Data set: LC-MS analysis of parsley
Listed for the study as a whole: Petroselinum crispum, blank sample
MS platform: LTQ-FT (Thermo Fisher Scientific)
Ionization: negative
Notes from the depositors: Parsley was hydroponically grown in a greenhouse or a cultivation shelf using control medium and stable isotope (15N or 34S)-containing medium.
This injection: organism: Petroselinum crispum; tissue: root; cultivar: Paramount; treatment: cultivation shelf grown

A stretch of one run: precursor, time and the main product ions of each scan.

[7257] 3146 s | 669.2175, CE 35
tall (above 25% of base peak):
311.0864
medium (5-25%):
339.2327,327.2083,417.1995,325.2292,651.3600,639.4125,309.0641
short (below 5%):
313.2482,295.1938

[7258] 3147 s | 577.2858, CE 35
tall (above 25% of base peak):
531.4073,283.1550,533.4344
medium (5-25%):
373.1522,415.2983,545.4379,397.1245,268.1337,514.7176,448.0412

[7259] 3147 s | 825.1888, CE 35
tall (above 25% of base peak):
781.2736
medium (5-25%):
780.3647,807.2966,806.3705,745.2880,666.0310,629.2287,802.6129,648.5496,779.0272

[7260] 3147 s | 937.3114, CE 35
tall (above 25% of base peak):
432.3741,893.4122,819.4584
medium (5-25%):
919.1649,414.8445,737.9320,574.3728,500.5061,917.3835,616.3931

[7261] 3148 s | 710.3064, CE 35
tall (above 25% of base peak):
564.3223,565.2397
medium (5-25%):
667.3765,693.3322,549.2871,692.3730,272.2485,505.3267,563.6882
short (below 5%):
306.1026

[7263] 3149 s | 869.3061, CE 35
tall (above 25% of base peak):
596.3382,740.3935,851.3533
medium (5-25%):
725.3845,306.1255,825.4919,807.3565,272.1835,562.1613,420.2617

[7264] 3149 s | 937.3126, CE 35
tall (above 25% of base peak):
432.3868,919.2235,893.1795,838.8001,808.0999,382.7816
medium (5-25%):
562.2661,458.3271,605.5016,889.5058

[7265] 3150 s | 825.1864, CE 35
tall (above 25% of base peak):
781.1890,780.3157,807.5336,745.0428,645.5724
medium (5-25%):
806.7075,763.5109,604.7047,507.9609,619.3896

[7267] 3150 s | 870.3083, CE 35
tall (above 25% of base peak):
596.2798,740.3292,851.2910,852.3492
medium (5-25%):
597.3051,725.3258,741.3679,825.2992,306.0988,272.2351

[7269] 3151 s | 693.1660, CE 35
tall (above 25% of base peak):
564.3597,649.3337,516.6614,648.4539,464.7963,498.1917,497.3710,663.3532,517.3868,674.4938

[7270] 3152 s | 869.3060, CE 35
tall (above 25% of base peak):
596.3022,851.3274,740.3502
medium (5-25%):
725.4925,306.1361,825.3350,807.2166,272.1905,420.3323,578.2852

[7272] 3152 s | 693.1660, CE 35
tall (above 25% of base peak):
337.1779,677.2407,649.0944,651.2697
medium (5-25%):
327.3651,306.1016,621.3270,564.3391,599.6634,483.2681

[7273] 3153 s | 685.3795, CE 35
tall (above 25% of base peak):
523.4697
medium (5-25%):
477.4969,522.3237
short (below 5%):
505.4135,667.3488,641.2311

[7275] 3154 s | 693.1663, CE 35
tall (above 25% of base peak):
649.2675,516.3633,563.2778,564.3583,497.3403,517.2547,663.5294,498.3998,647.1812,597.2227

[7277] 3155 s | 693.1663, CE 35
tall (above 25% of base peak):
337.1026
medium (5-25%):
649.0820,339.2374,677.4490,327.2219,650.3987,579.1325,647.3464,497.5635,676.5858

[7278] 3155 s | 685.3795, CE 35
tall (above 25% of base peak):
523.4366,522.6522
medium (5-25%):
477.5134
short (below 5%):
667.4152,505.5027

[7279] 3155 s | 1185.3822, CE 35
tall (above 25% of base peak):
843.3871,855.3590,827.2377,873.4191,395.1155,497.3150,725.1937
medium (5-25%):
683.3427,437.1254,353.2777

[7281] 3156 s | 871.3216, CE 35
tall (above 25% of base peak):
564.2768,742.2962,853.3267,598.2876,306.2159,852.3806
medium (5-25%):
597.2589,272.1795,741.3461,254.0984

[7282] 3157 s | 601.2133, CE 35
tall (above 25% of base peak):
519.2461
medium (5-25%):
343.3174,457.2371,329.2266
short (below 5%):
439.2059,325.3237,501.2263,582.9219

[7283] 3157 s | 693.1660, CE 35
tall (above 25% of base peak):
676.2649,649.3900,606.0506,253.9195,531.7893,675.3375,562.4739,517.2324,661.5388,670.9781

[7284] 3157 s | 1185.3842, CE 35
tall (above 25% of base peak):
855.2838,843.3730,827.2255,395.3018,873.4280,437.1992,497.2264
medium (5-25%):
725.3075,1155.2209,1167.4799

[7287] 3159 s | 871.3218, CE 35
tall (above 25% of base peak):
564.2499,742.3951,853.3765,598.3636,306.2976,272.1725
medium (5-25%):
741.4123,597.3876,852.4046,305.6952

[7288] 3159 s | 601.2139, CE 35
tall (above 25% of base peak):
519.2631
medium (5-25%):
343.2209,457.2247
short (below 5%):
329.1869,475.2532,325.2114,501.2905,439.4389,487.3301

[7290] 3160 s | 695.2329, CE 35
tall (above 25% of base peak):
337.1409
medium (5-25%):
339.2369,327.2661
short (below 5%):
309.2151,677.4236,647.2123,324.2500,650.3813

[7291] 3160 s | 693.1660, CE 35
tall (above 25% of base peak):
676.5528,649.4039,650.3751,675.1136,564.7307,306.2551,565.3988,307.1328
medium (5-25%):
254.2898,663.1808

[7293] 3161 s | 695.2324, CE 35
tall (above 25% of base peak):
337.1551
medium (5-25%):
327.1293,339.1666
short (below 5%):
677.2134,647.3710,309.2596,324.0801,650.3272,217.0862,676.2486

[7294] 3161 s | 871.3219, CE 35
tall (above 25% of base peak):
564.2828,306.0964,853.3290,742.3467,598.3474,565.2866
medium (5-25%):
743.3184,272.1332,854.3586,599.3109

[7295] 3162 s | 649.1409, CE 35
tall (above 25% of base peak):
473.3768,474.4291
medium (5-25%):
631.4189,589.3361,606.0729,590.2472,587.4660,632.3852,608.3967
short (below 5%):
313.1627

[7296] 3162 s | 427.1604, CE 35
tall (above 25% of base peak):
223.1546
medium (5-25%):
207.9844,381.2029,383.0501,272.1577,254.0658,192.9974,409.1932,279.1342,237.1456

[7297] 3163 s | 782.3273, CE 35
tall (above 25% of base peak):
306.1604,750.3572,475.2240,764.3084
medium (5-25%):
399.3414,732.4518,443.2799,738.0622,431.3761,272.2321

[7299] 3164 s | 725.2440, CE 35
tall (above 25% of base peak):
367.2153
medium (5-25%):
339.2314,204.9709,327.1671,223.1003
short (below 5%):
309.1563,247.0997,324.0185

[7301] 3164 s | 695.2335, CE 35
tall (above 25% of base peak):
337.1372
medium (5-25%):
338.1187,339.1727,327.2926
short (below 5%):
309.2205,217.1158

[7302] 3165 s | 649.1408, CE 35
tall (above 25% of base peak):
473.3881
medium (5-25%):
474.3847,631.3729,589.1507,313.0657,590.3821,455.2948
short (below 5%):
606.2849,632.6326,632.0162

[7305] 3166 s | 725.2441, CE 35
tall (above 25% of base peak):
367.1630
medium (5-25%):
339.1755,223.1056,327.1479,205.0938
short (below 5%):
309.1536,710.3094,681.3846,324.2829

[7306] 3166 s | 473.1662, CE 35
tall (above 25% of base peak):
269.0959,268.2126,413.2215
medium (5-25%):
223.1767,426.8562,429.1953,240.8946
short (below 5%):
311.0771,270.1569,308.1633

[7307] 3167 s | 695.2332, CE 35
tall (above 25% of base peak):
337.1445
medium (5-25%):
338.1417,339.1812,327.1488
short (below 5%):
309.2090,340.1920

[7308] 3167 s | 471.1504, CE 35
tall (above 25% of base peak):
343.1187,413.3675,429.3481,427.2940,453.3962,341.3432,237.2104,326.0697,424.2707,253.0952

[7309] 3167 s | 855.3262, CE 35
tall (above 25% of base peak):
726.4728,306.2072,837.2968,582.2659,548.4391,272.1802
medium (5-25%):
810.8563,811.5045,809.5373,538.0522

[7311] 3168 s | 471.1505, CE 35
tall (above 25% of base peak):
453.2646,343.0809,307.9904,435.3444,427.4323,309.3331,424.9480,397.1505
medium (5-25%):
332.8918,381.0947

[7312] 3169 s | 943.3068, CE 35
tall (above 25% of base peak):
898.3054,925.4770,924.4572,623.4462,899.4593,913.6951,857.6115,897.1799,764.3594
medium (5-25%):
907.2749

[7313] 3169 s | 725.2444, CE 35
tall (above 25% of base peak):
367.1647
medium (5-25%):
368.2497,339.1454,327.2894,223.1155,205.1516
short (below 5%):
309.2507,707.2839,324.3423,247.1935

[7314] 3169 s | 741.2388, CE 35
tall (above 25% of base peak):
723.2473,697.3497,306.0613,545.2838,655.3719,705.3127
medium (5-25%):
694.7365,595.3652,594.4232,710.3024

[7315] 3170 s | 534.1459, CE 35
tall (above 25% of base peak):
502.9497,446.2657,516.3646,497.8171,343.3556,490.2418,518.0558,306.1590,404.9320,223.0199

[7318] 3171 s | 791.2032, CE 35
tall (above 25% of base peak):
747.2321
medium (5-25%):
732.4986
short (below 5%):
758.3490,606.3221,581.2813,546.3180

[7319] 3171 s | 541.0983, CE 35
tall (above 25% of base peak):
379.0620
medium (5-25%):
317.1969,203.0064,523.2097,343.3204,495.4379
short (below 5%):
497.3724,261.2178,361.3915,255.2251

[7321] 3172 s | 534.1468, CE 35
tall (above 25% of base peak):
516.2147,490.5580,426.4712,396.3463,401.3611,488.3280,296.0563,383.3847,306.0884,339.1829

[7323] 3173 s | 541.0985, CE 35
tall (above 25% of base peak):
379.1014
medium (5-25%):
361.1974,305.3131,343.2805,495.4679,299.3285
short (below 5%):
317.2165,522.2836,523.2508,496.2828

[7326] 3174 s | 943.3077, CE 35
tall (above 25% of base peak):
925.9772,761.7266,896.4182,907.6821,900.2621,782.1791,858.5391,748.1753,895.4084,702.8129

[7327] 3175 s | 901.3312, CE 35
tall (above 25% of base peak):
628.2704,772.3765,883.3250
medium (5-25%):
596.3527,306.1420,869.5054,594.1620,857.0912,272.1223,610.1708

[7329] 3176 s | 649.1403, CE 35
tall (above 25% of base peak):
605.2171,473.3426,313.1339
medium (5-25%):
631.3978,589.0650,355.1339,607.4514,307.3760,630.3793,587.5306

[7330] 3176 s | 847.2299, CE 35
tall (above 25% of base peak):
803.3240
short (below 5%):
828.4662,802.3047,829.4698

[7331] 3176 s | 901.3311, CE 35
tall (above 25% of base peak):
628.3775,883.3465,772.1340
medium (5-25%):
306.2433,596.2349,272.1740,594.3740,772.7440,869.2338,610.1890

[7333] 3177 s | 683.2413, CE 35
tall (above 25% of base peak):
639.2679,518.3604
medium (5-25%):
665.3243,564.3654,517.7524
short (below 5%):
521.4017,562.2812,653.6558,503.2890,352.8545

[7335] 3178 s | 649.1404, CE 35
tall (above 25% of base peak):
605.3110,473.4278,313.1142
medium (5-25%):
631.4932,469.3661,589.0869,603.6204,298.2979,491.2698
short (below 5%):
299.0806

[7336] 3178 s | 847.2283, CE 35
tall (above 25% of base peak):
803.3262
medium (5-25%):
802.6547
short (below 5%):
828.2525,801.8234

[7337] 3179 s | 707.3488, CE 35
tall (above 25% of base peak):
531.3755,689.4868,495.4799
medium (5-25%):
457.3686,633.4675,671.4118
short (below 5%):
645.4520,513.4044

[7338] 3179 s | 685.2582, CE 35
tall (above 25% of base peak):
306.0864,523.2755
medium (5-25%):
641.2769,564.3039,288.1665,598.2850,367.1066,254.1292,666.9119,272.1825

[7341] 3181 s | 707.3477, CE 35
tall (above 25% of base peak):
531.4854,689.4999,495.4859
medium (5-25%):
457.3719,633.5550,671.4412
short (below 5%):
663.4600,513.4584

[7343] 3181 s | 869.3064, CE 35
tall (above 25% of base peak):
562.2424,596.2085,740.2321,851.3500,306.1771,272.1614
medium (5-25%):
597.3641,852.3477,563.2292,825.3391

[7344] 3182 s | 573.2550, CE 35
tall (above 25% of base peak):
529.3795,542.0877,487.3717
medium (5-25%):
393.2850,553.4949,556.2418,493.4305,210.2087,555.4581,533.1943

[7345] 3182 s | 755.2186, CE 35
tall (above 25% of base peak):
711.3221,737.3284,625.5416,724.3414,579.4354,690.0773
medium (5-25%):
569.4086,557.0937,710.7112,432.3644

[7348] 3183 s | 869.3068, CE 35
tall (above 25% of base peak):
562.3282,596.2490,851.3066,740.1385,825.3257,306.1461
medium (5-25%):
272.0899,564.2845,722.4320,254.1223

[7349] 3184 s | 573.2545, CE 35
tall (above 25% of base peak):
529.2949,487.3045,555.1550
medium (5-25%):
527.4568,411.2550,271.0309,545.2192,353.2396,473.1246,275.2510

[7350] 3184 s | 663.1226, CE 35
tall (above 25% of base peak):
619.1782,577.1885
short (below 5%):
645.2935

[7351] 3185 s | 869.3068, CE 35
tall (above 25% of base peak):
562.2197,596.2388,851.3528,740.2852,272.0885,825.3350
medium (5-25%):
306.1291,852.4594,563.3115,597.2691

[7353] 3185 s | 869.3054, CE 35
tall (above 25% of base peak):
596.3880,562.2327,851.3337,825.3334,740.4073,272.1218,306.1073,824.3317
medium (5-25%):
739.7676,564.3077

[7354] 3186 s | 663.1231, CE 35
tall (above 25% of base peak):
619.2032,577.1835
short (below 5%):
645.3371,415.1232

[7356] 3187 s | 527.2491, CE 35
tall (above 25% of base peak):
395.2546
medium (5-25%):
233.2682
short (below 5%):
377.2853

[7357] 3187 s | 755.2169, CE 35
tall (above 25% of base peak):
711.0482,736.8278,737.4766,633.1669,669.2516,679.5931,711.6833,551.1680
medium (5-25%):
590.9583,721.4014

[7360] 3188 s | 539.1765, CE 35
tall (above 25% of base peak):
203.0374,497.2106
medium (5-25%):
245.0991,479.2403
short (below 5%):
160.0053,217.1227

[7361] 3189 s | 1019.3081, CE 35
tall (above 25% of base peak):
1001.2778,989.4551
medium (5-25%):
975.2417,532.3928,503.2917,937.7792,828.4730,486.1845,843.3759,791.2544

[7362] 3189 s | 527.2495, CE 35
tall (above 25% of base peak):
395.3017
medium (5-25%):
233.2063
short (below 5%):
377.3356

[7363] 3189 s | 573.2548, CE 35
tall (above 25% of base peak):
528.2781,504.3170,529.9867,452.3083,516.4871,523.0996,557.9634,407.0602,304.1540,460.0908

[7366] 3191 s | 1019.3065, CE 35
tall (above 25% of base peak):
1001.2491
medium (5-25%):
625.4756,941.2119,567.4899,605.5104,975.3638,470.3126,433.3514,973.3789
short (below 5%):
775.2894

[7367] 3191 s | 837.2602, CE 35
tall (above 25% of base peak):
525.2335,807.2910,311.1590
medium (5-25%):
463.2256,687.3781,511.3284,669.3019,639.3381,806.5494,625.2723

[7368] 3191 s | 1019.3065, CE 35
tall (above 25% of base peak):
942.3485,875.5265,976.3690,874.8916
medium (5-25%):
861.1775,1005.2389,1002.6631,775.7849,984.2139,998.9929

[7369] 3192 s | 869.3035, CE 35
tall (above 25% of base peak):
564.3186,598.2688,853.3342,742.2378,597.3199,306.2320,741.2491,826.3766,272.1497,563.2204

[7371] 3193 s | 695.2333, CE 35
tall (above 25% of base peak):
337.2477
medium (5-25%):
339.2719,327.2451,677.4105,548.4214,676.4088
short (below 5%):
272.1848,254.1642,324.2115,665.2454

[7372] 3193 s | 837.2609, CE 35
tall (above 25% of base peak):
525.2555,807.2167,311.1763
medium (5-25%):
511.2517,463.2225,639.2761,687.3332,669.3410,495.3358,625.3094

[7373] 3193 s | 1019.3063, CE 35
tall (above 25% of base peak):
875.3657,976.0863,891.2747,899.4417
medium (5-25%):
669.4308,927.3528,942.0189,914.2517,863.4606,976.8451

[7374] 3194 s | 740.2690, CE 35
tall (above 25% of base peak):
622.3551,468.1498,306.1040,722.3802,721.6558,640.3868,704.2572,604.2161
medium (5-25%):
546.3017,696.2700

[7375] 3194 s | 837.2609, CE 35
tall (above 25% of base peak):
525.2806,807.2125,311.1254
medium (5-25%):
808.2501,463.2294,526.2787,511.3071,687.2627,639.2526,669.2470

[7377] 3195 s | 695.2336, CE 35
tall (above 25% of base peak):
337.1401
medium (5-25%):
548.3268,676.3737,677.3167,339.2975,327.2112,272.2219
short (below 5%):
678.4986,254.1136,565.3079

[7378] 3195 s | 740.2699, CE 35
tall (above 25% of base peak):
622.3081,468.1328,306.1075,604.3640,722.3417
medium (5-25%):
640.4465,704.3497,560.3641,254.0801,288.2025

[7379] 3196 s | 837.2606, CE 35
tall (above 25% of base peak):
525.2462,807.2504,311.1693,808.3598,463.1515
medium (5-25%):
526.2957,511.3033,687.2703,639.2363,669.3431

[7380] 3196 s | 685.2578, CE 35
tall (above 25% of base peak):
564.3398,667.3472
medium (5-25%):
523.4838,272.1873
short (below 5%):
623.2842,254.1916,522.6637,546.2233,435.3096,477.5608

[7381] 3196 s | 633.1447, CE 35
tall (above 25% of base peak):
589.1953,561.3288,456.2857
medium (5-25%):
402.2420,573.2701,614.7161,470.0635,571.5710,220.8551,455.5133

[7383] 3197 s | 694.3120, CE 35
tall (above 25% of base peak):
676.3996,677.4424,548.3607,272.1754
medium (5-25%):
254.2123,565.3576,536.2189
short (below 5%):
659.4197,650.2681,530.3329

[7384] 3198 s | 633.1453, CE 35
tall (above 25% of base peak):
589.1795,561.3533,590.2150,457.4444,615.3016,455.3552,456.3492
medium (5-25%):
381.3199,305.3165,605.6461

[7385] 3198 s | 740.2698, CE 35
tall (above 25% of base peak):
623.3376,306.0753,723.3208,469.2940,468.1229,622.1642,307.1494
medium (5-25%):
605.2375,697.2383,425.3383

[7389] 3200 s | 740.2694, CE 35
tall (above 25% of base peak):
623.2465,306.1111,469.2015,723.4158,468.0803,622.2265
medium (5-25%):
605.3663,620.3129,307.1463,565.3177

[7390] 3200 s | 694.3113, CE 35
tall (above 25% of base peak):
676.3572,548.2918,677.3595,272.1141
medium (5-25%):
254.1199,565.3568,536.4474,632.0635,659.4024,547.4030

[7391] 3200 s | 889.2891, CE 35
tall (above 25% of base peak):
859.3667,695.3755,871.2557,531.1860
medium (5-25%):
501.3250,337.1284,693.3425,327.2585,735.3785,513.1319

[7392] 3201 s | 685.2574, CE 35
tall (above 25% of base peak):
565.2862,564.2893,523.4356,667.2953,668.2742,524.5423
medium (5-25%):
477.2840,272.1419,254.1467,624.3565

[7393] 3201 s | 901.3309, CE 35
tall (above 25% of base peak):
628.2674,772.3030,883.3280,596.3119,306.1646,869.3104,594.2631
medium (5-25%):
629.2286,773.2788,321.2564

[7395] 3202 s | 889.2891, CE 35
tall (above 25% of base peak):
859.3576,695.2709,871.1894,531.2625
medium (5-25%):
501.3093,337.2436,339.2018,513.2764,693.3600,306.2020

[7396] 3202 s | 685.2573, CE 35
tall (above 25% of base peak):
523.3904,564.3243,565.3017,667.3184,668.2848,524.5156
medium (5-25%):
477.4709,272.2037
short (below 5%):
624.4839,623.2836

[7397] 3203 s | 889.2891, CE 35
tall (above 25% of base peak):
695.2751,859.3008,871.3017,531.3130,860.4232,696.2709,872.3604
medium (5-25%):
337.1952,501.2295,339.1634

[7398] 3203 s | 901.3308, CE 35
tall (above 25% of base peak):
628.2584,772.3604,883.3639,629.3856,596.3110,773.3658,884.3843,594.2615,869.2963,306.1733

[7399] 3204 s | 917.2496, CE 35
tall (above 25% of base peak):
899.2585,545.2224,887.2798
medium (5-25%):
781.2982
short (below 5%):
886.6482
